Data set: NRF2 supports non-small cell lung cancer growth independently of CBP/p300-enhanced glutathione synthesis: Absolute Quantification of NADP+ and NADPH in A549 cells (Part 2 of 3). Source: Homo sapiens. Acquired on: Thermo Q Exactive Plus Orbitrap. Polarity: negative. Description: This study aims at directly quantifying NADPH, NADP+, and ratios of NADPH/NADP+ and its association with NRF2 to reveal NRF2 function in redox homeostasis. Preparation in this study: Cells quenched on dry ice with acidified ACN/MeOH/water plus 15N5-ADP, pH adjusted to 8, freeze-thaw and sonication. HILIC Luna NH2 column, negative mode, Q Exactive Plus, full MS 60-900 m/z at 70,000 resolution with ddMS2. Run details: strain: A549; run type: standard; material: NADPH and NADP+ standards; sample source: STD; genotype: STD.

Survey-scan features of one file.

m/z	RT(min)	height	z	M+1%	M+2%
65.015	1.44	2.8e6	-	-	-
202.988	1.44	1.6e7	1	5	-
61.988	1.44	5.0e6	-	-	-
172.958	1.45	4.2e6	1	0	-
174.992	1.45	3.3e6	-	-	-
284.991	1.46	1.6e6	1	8	2
127.002	1.46	1.0e7	1	4	-
154.948	1.49	6.8e6	-	-	-
172.958	1.50	4.5e6	-	-	-
61.988	1.51	4.7e6	-	-	-
142.020	1.51	1.8e6	-	-	-
61.018	1.51	2.2e6	-	-	-
65.015	1.52	2.9e6	-	-	-
142.020	1.53	1.8e6	-	-	-
142.020	1.54	1.8e6	1	2	-
61.988	1.55	4.5e6	-	-	-
60.017	1.58	2.5e6	-	-	-
60.017	1.59	2.5e6	-	-	-
61.018	1.59	2.2e6	-	-	-
61.989	1.60	3.1e6	-	-	-
60.017	1.61	2.4e6	-	-	-
61.018	1.62	2.3e6	-	-	-
60.017	1.62	2.2e6	-	-	-
60.017	1.64	2.4e6	-	-	-
61.018	1.64	2.2e6	-	-	-
172.958	1.65	4.7e6	-	-	-
61.988	1.65	3.6e6	-	-	-
60.017	1.65	2.4e6	-	-	-
61.018	1.67	2.2e6	-	-	-
65.015	1.67	2.5e6	-	-	-
60.017	1.67	2.4e6	-	-	-
154.948	1.69	7.3e6	-	-	-
172.958	1.69	5.0e6	-	-	-
60.017	1.71	2.7e6	-	-	-
61.988	1.71	4.0e6	-	-	-
154.948	1.72	7.5e6	1	0	-
61.018	1.73	2.5e6	-	-	-
60.017	1.73	2.4e6	-	-	-
154.948	1.74	7.5e6	-	-	-
172.958	1.74	4.9e6	-	-	-
142.020	1.74	1.8e6	-	-	-
156.057	1.76	5.0e6	-	-	-
65.015	1.76	2.8e6	-	-	-
142.020	1.77	1.9e6	-	-	-
60.017	1.79	2.5e6	-	-	-
60.017	1.81	2.8e6	-	-	-
142.020	1.81	2.1e6	-	-	-
61.989	1.81	4.4e6	-	-	-
61.988	1.82	4.5e6	-	-	-
141.017	1.83	4.6e7	-	-	-
172.958	1.83	5.5e6	-	-	-
154.948	1.85	8.0e6	-	-	-
61.018	1.85	2.5e6	-	-	-
61.988	1.86	4.7e6	-	-	-
60.017	1.87	2.8e6	-	-	-
61.018	1.87	2.4e6	-	-	-
154.948	1.88	7.6e6	-	-	-
172.958	1.88	5.1e6	-	-	-
172.958	1.90	5.5e6	-	-	-
61.988	1.90	4.5e6	-	-	-
60.017	1.91	2.9e6	1	2	-
61.018	1.92	2.6e6	-	-	-
60.017	1.93	2.5e6	-	-	-
172.958	1.95	5.6e6	-	-	-
142.020	1.96	2.0e6	-	-	-
61.988	1.96	4.6e6	-	-	-
61.988	1.99	4.6e6	-	-	-
60.017	2.00	2.8e6	-	-	-
61.018	2.01	2.5e6	-	-	-
60.017	2.01	2.4e6	-	-	-
142.020	2.01	2.0e6	-	-	-
142.020	2.06	1.9e6	-	-	-
217.003	2.07	1.1e8	1	7	1
374.992	2.07	6.5e6	-	-	-
60.017	2.09	2.8e6	-	-	-
299.006	2.10	6.0e6	1	9	1
142.020	2.10	2.0e6	-	-	-
220.996	2.11	2.5e6	1	7	-
172.958	2.12	6.1e6	1	0	-
154.948	2.14	9.3e6	1	0	-
174.993	2.14	8.7e6	-	-	-
61.018	2.14	2.7e6	-	-	-
142.020	2.14	2.0e6	-	-	-
60.017	2.15	2.8e6	1	1	-
172.958	2.18	6.0e6	-	-	-
172.088	2.21	3.2e7	-	-	-
156.057	2.22	3.4e6	-	-	-
142.020	2.22	1.9e6	-	-	-
60.017	2.22	2.7e6	1	3	-
172.958	2.23	6.7e6	-	-	-
61.018	2.23	2.5e6	-	-	-
142.020	2.23	1.9e6	-	-	-
172.958	2.27	6.7e6	-	-	-
154.948	2.28	1.0e7	-	-	-
61.988	2.29	3.9e6	-	-	-
154.948	2.30	1.1e7	-	-	-
172.958	2.30	7.1e6	1	0	-
60.017	2.32	2.5e6	1	3	-
154.948	2.32	1.2e7	-	-	-
172.958	2.32	9.1e6	-	-	-
